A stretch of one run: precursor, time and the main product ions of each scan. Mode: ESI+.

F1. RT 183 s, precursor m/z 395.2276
89.0596; 100.0 / 133.0864; 68.4 / 144.0785; 45.1 / 166.0895; 42.3 / 177.1126; 35.2 / 188.1038; 23.4 / 210.1187; 14.3 / 221.1369; 16.1 / 262.1562; 47.6 / 393.1857; 22.5

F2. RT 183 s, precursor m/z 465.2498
89.0595; 5.9 / 133.0866; 2.9 / 166.0901; 2.0 / 454.2595; 6.7 / 462.2401; 18.8 / 462.7400; 14.4 / 463.2431; 5.5 / 463.3358; 1.6 / 463.7412; 1.7 / 465.2485; 100.0

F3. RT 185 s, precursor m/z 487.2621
89.0588; 7.6 / 133.0853; 6.4 / 393.2067; 3.5 / 437.2377; 2.2 / 476.2709; 6.8 / 476.7747; 4.0 / 484.2541; 22.9 / 484.7568; 16.8 / 485.2563; 10.8 / 487.2614; 100.0

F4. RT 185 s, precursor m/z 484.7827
89.0593; 100.0 / 133.0867; 59.3 / 166.0906; 16.8 / 177.1110; 23.6 / 349.1811; 32.0 / 476.2708; 67.4 / 476.7714; 43.1 / 481.2625; 20.0 / 482.2650; 18.1 / 483.2488; 32.8

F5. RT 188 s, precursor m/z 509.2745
133.0843; 6.1 / 181.0488; 66.3 / 182.0530; 10.0 / 199.0609; 7.1 / 343.1032; 11.4 / 498.2843; 10.2 / 506.2682; 17.3 / 506.7670; 19.1 / 507.2699; 8.1 / 509.2741; 100.0

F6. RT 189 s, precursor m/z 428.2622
80.0554; 13.4 / 87.0445; 12.8 / 89.0605; 100.0 / 102.0688; 17.7 / 124.0819; 16.4 / 133.0865; 81.0 / 155.0984; 53.6 / 177.1125; 59.9 / 199.1255; 18.5 / 221.1389; 10.4

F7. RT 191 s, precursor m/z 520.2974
89.0604; 91.0 / 133.0838; 100.0 / 145.0958; 17.4 / 166.0898; 18.7 / 177.1118; 30.8 / 247.1211; 16.1 / 299.1512; 21.0 / 309.1667; 15.6 / 349.1834; 17.9 / 520.2921; 26.7

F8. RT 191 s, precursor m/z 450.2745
80.0554; 20.1 / 89.0596; 100.0 / 102.0681; 15.3 / 111.0768; 7.8 / 124.0822; 15.7 / 133.0845; 89.6 / 155.1004; 42.7 / 177.1113; 61.5 / 199.1259; 14.4 / 221.1386; 25.0

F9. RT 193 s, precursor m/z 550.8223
133.0877; 61.4 / 291.1597; 23.6 / 481.2931; 25.8 / 531.3134; 31.5 / 540.3366; 36.7 / 542.3140; 100.0 / 542.8030; 48.3 / 543.3120; 37.5 / 549.2582; 69.7 / 549.2950; 71.2

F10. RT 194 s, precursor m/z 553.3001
89.0574; 9.2 / 133.0847; 7.4 / 184.0747; 12.5 / 542.3137; 10.5 / 542.8125; 10.0 / 550.2923; 24.0 / 550.7949; 19.7 / 551.2319; 8.8 / 551.3112; 16.7 / 553.3022; 100.0

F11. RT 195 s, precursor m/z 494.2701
89.0612; 9.5 / 133.0848; 4.7 / 144.0757; 5.2 / 177.1075; 3.9 / 188.1029; 8.3 / 483.2768; 6.0 / 491.2471; 11.6 / 491.7708; 6.7 / 492.2619; 6.9 / 494.2694; 100.0

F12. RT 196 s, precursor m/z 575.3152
133.0840; 7.8 / 305.1553; 6.0 / 351.2136; 8.8 / 481.2575; 4.2 / 564.3187; 8.5 / 564.8257; 7.6 / 572.3046; 39.0 / 572.8084; 19.4 / 573.3082; 10.1 / 575.3134; 100.0

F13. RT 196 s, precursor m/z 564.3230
87.0433; 23.2 / 89.0588; 100.0 / 133.0851; 92.6 / 177.1095; 32.6 / 181.0484; 32.9 / 258.1637; 24.7 / 305.1515; 21.2 / 393.2116; 20.9 / 415.2599; 21.5 / 564.3192; 30.3

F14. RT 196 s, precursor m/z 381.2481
99.0453; 4.7 / 161.0974; 4.8 / 175.1128; 5.5 / 187.1319; 100.0 / 188.1357; 12.1 / 239.1454; 8.7 / 363.1591; 5.4 / 365.1949; 6.8 / 379.1761; 22.2 / 379.2091; 20.0

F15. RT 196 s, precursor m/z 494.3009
89.0585; 81.7 / 102.0684; 18.7 / 111.0718; 19.1 / 124.0792; 24.1 / 133.0839; 100.0 / 155.0975; 47.8 / 177.1135; 97.2 / 199.1277; 30.7 / 213.1105; 19.5 / 221.1408; 18.7

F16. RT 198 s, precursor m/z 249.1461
81.0698; 5.2 / 107.0527; 3.8 / 179.0821; 3.1 / 182.0715; 2.8 / 188.1200; 2.9 / 197.1024; 3.6 / 202.1390; 3.0 / 231.0961; 3.1 / 231.1902; 3.2 / 249.1461; 100.0

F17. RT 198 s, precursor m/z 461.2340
89.0595; 5.5 / 123.0461; 3.3 / 233.1169; 5.5 / 242.0987; 3.1 / 249.1480; 3.4 / 290.1230; 3.1 / 328.0474; 3.1 / 458.1855; 4.3 / 459.2140; 8.9 / 461.2362; 100.0

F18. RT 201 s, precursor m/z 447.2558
179.1086; 1.4 / 209.1158; 1.6 / 225.1165; 1.7 / 249.1463; 5.7 / 275.1274; 1.6 / 293.1359; 1.8 / 429.2118; 5.7 / 431.2187; 2.0 / 445.2393; 11.6 / 447.2556; 100.0

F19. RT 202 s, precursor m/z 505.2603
177.1117; 4.1 / 181.0487; 3.1 / 207.0669; 2.6 / 321.1316; 2.6 / 351.1747; 2.4 / 363.1680; 2.4 / 459.2504; 2.9 / 489.2773; 3.6 / 503.2415; 6.9 / 505.2590; 100.0

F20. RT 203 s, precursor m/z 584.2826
87.0414; 4.8 / 124.0396; 8.9 / 124.9991; 4.9 / 184.0736; 100.0 / 185.0773; 10.5 / 268.0800; 4.7 / 269.0779; 3.8 / 581.3549; 21.3 / 582.3177; 19.2 / 584.2818; 54.7

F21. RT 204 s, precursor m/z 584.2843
124.9985; 2.7 / 133.0852; 2.5 / 163.1133; 3.1 / 167.0694; 3.3 / 184.0736; 36.4 / 268.0849; 2.9 / 581.3471; 17.1 / 581.8368; 2.8 / 582.3230; 100.0 / 584.2836; 27.7

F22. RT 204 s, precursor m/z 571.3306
89.0609; 15.7 / 133.0852; 16.8 / 166.0909; 7.0 / 177.1085; 6.5 / 184.0732; 100.0 / 188.1023; 11.7 / 210.1172; 14.8 / 221.1419; 5.6 / 232.1299; 5.3 / 569.3082; 6.6

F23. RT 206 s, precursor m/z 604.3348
89.0597; 3.7 / 133.0837; 9.0 / 188.1025; 3.2 / 254.1472; 3.7 / 593.3525; 4.5 / 601.3299; 11.2 / 601.8561; 8.2 / 602.3295; 4.2 / 602.3615; 5.3 / 604.3386; 100.0

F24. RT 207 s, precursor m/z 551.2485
133.1001; 22.2 / 137.0976; 9.4 / 181.0489; 100.0 / 182.0518; 12.6 / 191.1434; 29.3 / 199.0596; 10.6 / 209.1519; 10.0 / 343.1029; 28.0 / 549.2867; 94.9 / 551.2411; 4.8

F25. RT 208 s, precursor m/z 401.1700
133.0865; 5.6 / 157.0838; 5.1 / 167.0685; 5.3 / 217.0853; 12.8 / 227.1288; 7.1 / 245.1406; 13.9 / 349.2134; 10.1 / 383.1730; 8.3 / 398.6607; 5.7 / 399.1986; 100.0

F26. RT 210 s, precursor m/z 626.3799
89.0600; 13.7 / 133.0846; 19.0 / 155.0984; 8.1 / 177.1123; 14.0 / 184.0732; 6.0 / 221.1373; 9.0 / 541.0176; 8.2 / 622.0294; 6.5 / 623.0316; 100.0 / 624.0329; 20.2

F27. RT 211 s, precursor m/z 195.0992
96.0524; 10.0 / 99.0827; 9.1 / 137.0942; 8.5 / 141.0875; 9.7 / 142.9729; 9.4 / 163.0379; 38.3 / 168.0700; 8.8 / 173.0656; 11.9 / 186.0696; 8.2 / 195.0975; 100.0

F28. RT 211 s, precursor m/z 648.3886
89.0602; 58.1 / 133.0865; 100.0 / 155.0999; 33.6 / 177.1147; 63.1 / 199.1225; 33.2 / 221.1385; 48.8 / 243.1527; 51.6 / 265.1644; 37.7 / 309.1897; 20.0 / 645.8866; 25.1

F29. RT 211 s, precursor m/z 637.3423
133.0856; 6.0 / 167.0329; 2.8 / 177.1067; 4.0 / 183.0837; 2.7 / 188.0973; 3.9 / 229.0724; 2.7 / 635.2952; 3.7 / 635.3094; 5.1 / 635.3854; 3.7 / 637.3398; 100.0

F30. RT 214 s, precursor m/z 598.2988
86.0973; 1.7 / 124.9998; 3.0 / 169.1216; 1.6 / 184.0736; 100.0 / 185.0752; 5.2 / 187.1332; 2.8 / 595.3208; 3.1 / 596.3115; 3.1 / 596.3557; 2.6 / 598.2999; 50.2

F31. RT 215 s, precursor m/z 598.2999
125.0013; 4.6 / 133.0868; 3.6 / 184.0735; 100.0 / 185.0764; 9.3 / 187.1273; 3.4 / 403.1743; 2.1 / 595.2368; 2.9 / 595.3234; 5.1 / 595.3526; 4.3 / 598.2992; 58.9

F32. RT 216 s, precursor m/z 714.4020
131.0734; 10.1 / 134.0895; 9.0 / 177.1107; 15.5 / 199.1279; 8.3 / 265.1667; 12.3 / 391.2165; 12.6 / 711.3785; 22.3 / 711.9188; 29.0 / 712.3960; 9.6 / 714.3979; 100.0

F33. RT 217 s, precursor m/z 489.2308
89.0584; 7.5 / 133.0852; 14.3 / 144.0751; 4.7 / 166.0907; 8.0 / 177.1115; 4.3 / 232.1310; 5.0 / 319.1394; 6.1 / 431.2254; 6.5 / 487.2545; 32.4 / 489.2296; 100.0

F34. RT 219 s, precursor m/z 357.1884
81.0711; 9.5 / 93.0698; 9.3 / 137.0993; 9.9 / 151.0416; 11.2 / 155.1071; 12.2 / 167.1046; 9.3 / 191.0542; 9.3 / 303.2046; 11.0 / 355.1950; 11.2 / 357.1866; 100.0

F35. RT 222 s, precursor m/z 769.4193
215.1216; 0.9 / 216.1318; 0.8 / 367.1706; 0.8 / 427.1938; 1.2 / 443.1568; 0.8 / 581.3179; 1.5 / 765.4711; 0.9 / 766.3874; 0.9 / 767.4058; 1.7 / 769.4197; 100.0

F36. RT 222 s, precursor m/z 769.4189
215.1273; 1.3 / 381.1878; 1.1 / 391.2321; 1.1 / 427.1942; 1.2 / 507.2718; 1.0 / 581.3151; 1.1 / 765.4573; 1.4 / 766.4969; 1.0 / 767.3835; 1.7 / 769.4180; 100.0

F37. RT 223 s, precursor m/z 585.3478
184.0733; 30.1 / 215.1281; 100.0 / 216.1306; 12.8 / 259.1510; 12.0 / 303.1826; 9.2 / 567.3335; 27.9 / 568.3333; 7.2 / 582.3068; 18.7 / 583.3153; 9.2 / 585.3553; 8.1

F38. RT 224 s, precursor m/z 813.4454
215.1287; 1.1 / 405.1870; 0.8 / 413.2161; 1.2 / 427.1937; 1.5 / 443.1610; 0.8 / 625.3379; 0.8 / 809.4890; 1.9 / 810.4994; 1.3 / 811.4346; 0.9 / 813.4453; 100.0

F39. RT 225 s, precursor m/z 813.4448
215.1269; 1.3 / 217.1324; 1.1 / 413.2206; 3.1 / 423.1973; 1.3 / 425.2120; 1.7 / 429.1813; 1.2 / 625.3378; 1.3 / 809.4810; 1.6 / 810.4471; 1.4 / 813.4443; 100.0

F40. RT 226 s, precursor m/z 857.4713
215.1271; 1.5 / 413.2158; 0.8 / 669.3693; 1.4 / 836.4971; 0.9 / 853.4174; 1.0 / 853.5217; 3.4 / 854.4785; 1.0 / 854.5158; 1.7 / 855.4455; 0.7 / 857.4703; 100.0

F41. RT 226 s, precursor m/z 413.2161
189.1222; 2.6 / 209.1168; 3.0 / 211.0927; 3.7 / 245.1425; 3.7 / 257.1371; 3.6 / 375.2553; 3.4 / 395.2091; 3.0 / 411.2051; 5.2 / 411.2354; 3.1 / 413.2136; 100.0

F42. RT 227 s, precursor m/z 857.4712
215.1261; 1.8 / 216.1311; 1.0 / 303.1800; 0.8 / 669.3684; 0.8 / 853.4349; 1.1 / 853.5311; 1.6 / 854.5054; 2.3 / 855.4592; 0.9 / 855.5281; 1.4 / 857.4718; 100.0

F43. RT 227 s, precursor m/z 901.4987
134.0870; 0.7 / 215.1274; 1.9 / 303.1834; 1.2 / 507.2495; 1.0 / 713.3740; 1.2 / 897.5492; 1.6 / 898.5369; 2.1 / 899.4703; 1.0 / 899.5441; 0.7 / 901.4960; 100.0

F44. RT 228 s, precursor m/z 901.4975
151.0446; 0.5 / 215.1252; 1.4 / 216.1312; 0.7 / 897.5441; 2.9 / 898.4677; 0.6 / 898.5418; 2.1 / 899.4912; 1.1 / 901.4972; 100.0

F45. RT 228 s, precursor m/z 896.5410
89.0596; 10.7 / 133.0826; 30.8 / 215.1279; 100.0 / 259.1523; 20.8 / 303.1818; 16.6 / 347.2085; 11.7 / 551.3190; 10.0 / 879.5049; 20.7 / 893.4252; 11.2 / 896.5382; 84.4

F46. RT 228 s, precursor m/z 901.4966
177.1129; 0.9 / 215.1259; 1.3 / 216.1320; 0.9 / 433.2275; 0.7 / 897.4630; 1.6 / 897.5469; 3.7 / 898.4770; 1.2 / 898.5231; 1.6 / 899.4883; 1.7 / 901.4971; 100.0

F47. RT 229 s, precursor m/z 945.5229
133.0804; 0.8 / 177.1102; 1.0 / 215.1290; 2.7 / 757.4171; 1.0 / 924.5432; 0.9 / 941.4879; 1.5 / 941.5643; 3.8 / 942.5694; 2.0 / 943.5696; 0.9 / 945.5242; 100.0

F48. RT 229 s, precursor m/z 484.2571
89.0608; 6.5 / 171.0986; 5.4 / 177.1153; 5.5 / 215.1247; 13.8 / 396.6998; 4.1 / 464.2609; 11.5 / 464.7599; 4.9 / 481.2488; 20.2 / 481.7469; 18.6 / 484.2565; 100.0

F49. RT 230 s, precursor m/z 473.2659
89.0584; 56.7 / 125.0953; 25.8 / 133.0868; 45.5 / 171.1002; 30.8 / 215.1263; 100.0 / 420.2420; 19.1 / 457.2303; 23.1 / 464.2607; 85.8 / 464.7613; 41.4 / 471.2539; 29.5

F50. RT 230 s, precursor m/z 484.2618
89.0590; 14.5 / 133.0851; 16.3 / 177.1103; 13.4 / 215.1281; 33.3 / 464.2617; 8.6 / 464.7612; 7.4 / 481.2474; 29.1 / 481.7508; 17.0 / 482.2513; 9.5 / 484.2575; 100.0

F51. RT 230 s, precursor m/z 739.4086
360.1874; 1.5 / 399.2380; 2.1 / 525.2896; 1.7 / 735.3799; 2.2 / 735.4291; 2.1 / 736.4102; 3.6 / 736.4574; 2.6 / 737.3563; 3.8 / 737.4363; 2.0 / 739.4084; 100.0

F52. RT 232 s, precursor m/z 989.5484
133.0868; 1.6 / 215.1271; 3.4 / 216.1322; 1.4 / 361.1793; 1.8 / 483.2327; 2.6 / 985.5272; 3.0 / 985.5878; 4.5 / 987.5500; 1.8 / 987.6194; 1.8 / 989.5466; 100.0

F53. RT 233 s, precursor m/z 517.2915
89.0603; 47.8 / 133.0840; 23.7 / 199.1319; 19.3 / 215.1274; 100.0 / 420.2336; 19.4 / 508.2900; 82.4 / 508.7892; 47.4 / 514.2670; 21.1 / 515.2440; 20.9 / 515.2813; 21.5

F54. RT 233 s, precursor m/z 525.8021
89.0603; 21.5 / 121.0785; 14.6 / 133.0838; 18.3 / 177.1128; 16.5 / 215.1259; 100.0 / 229.1431; 16.6 / 508.2892; 44.1 / 508.7941; 15.2 / 523.2841; 22.1 / 523.3242; 16.7

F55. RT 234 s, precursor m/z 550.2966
189.1083; 4.6 / 215.1277; 18.9 / 442.2513; 4.1 / 530.3020; 15.2 / 530.8072; 8.7 / 547.2994; 36.0 / 547.7902; 14.6 / 548.2933; 16.8 / 548.7857; 3.9 / 550.2967; 100.0

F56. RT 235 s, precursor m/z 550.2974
89.0599; 7.9 / 121.0787; 4.8 / 133.0853; 9.0 / 215.1274; 29.8 / 530.2969; 11.1 / 530.8025; 8.2 / 547.2966; 36.0 / 547.7894; 13.7 / 548.3029; 13.8 / 550.2968; 100.0

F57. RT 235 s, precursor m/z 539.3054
89.0589; 29.6 / 133.0853; 32.0 / 215.1283; 94.2 / 216.1350; 20.6 / 259.1563; 16.8 / 530.2985; 40.8 / 530.8067; 36.1 / 536.3323; 21.9 / 537.2525; 17.2 / 537.3378; 100.0

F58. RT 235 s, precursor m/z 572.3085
89.0608; 3.7 / 133.0862; 6.1 / 215.1293; 10.5 / 552.3141; 11.5 / 552.8168; 6.3 / 553.3160; 3.0 / 569.3015; 15.9 / 569.8049; 10.9 / 570.3069; 6.1 / 572.3098; 100.0

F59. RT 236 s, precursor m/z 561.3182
89.0590; 29.7 / 121.0729; 16.1 / 133.0848; 31.7 / 177.1106; 25.1 / 215.1264; 100.0 / 216.1276; 16.4 / 552.3109; 35.2 / 552.8129; 41.7 / 553.3161; 17.1 / 559.2956; 22.3

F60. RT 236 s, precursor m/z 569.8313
133.0866; 17.8 / 215.1272; 100.0 / 229.1429; 17.5 / 442.2477; 20.5 / 552.3138; 87.7 / 553.3165; 19.0 / 561.3242; 24.0 / 567.3083; 28.8 / 567.3473; 25.9 / 568.3158; 19.6
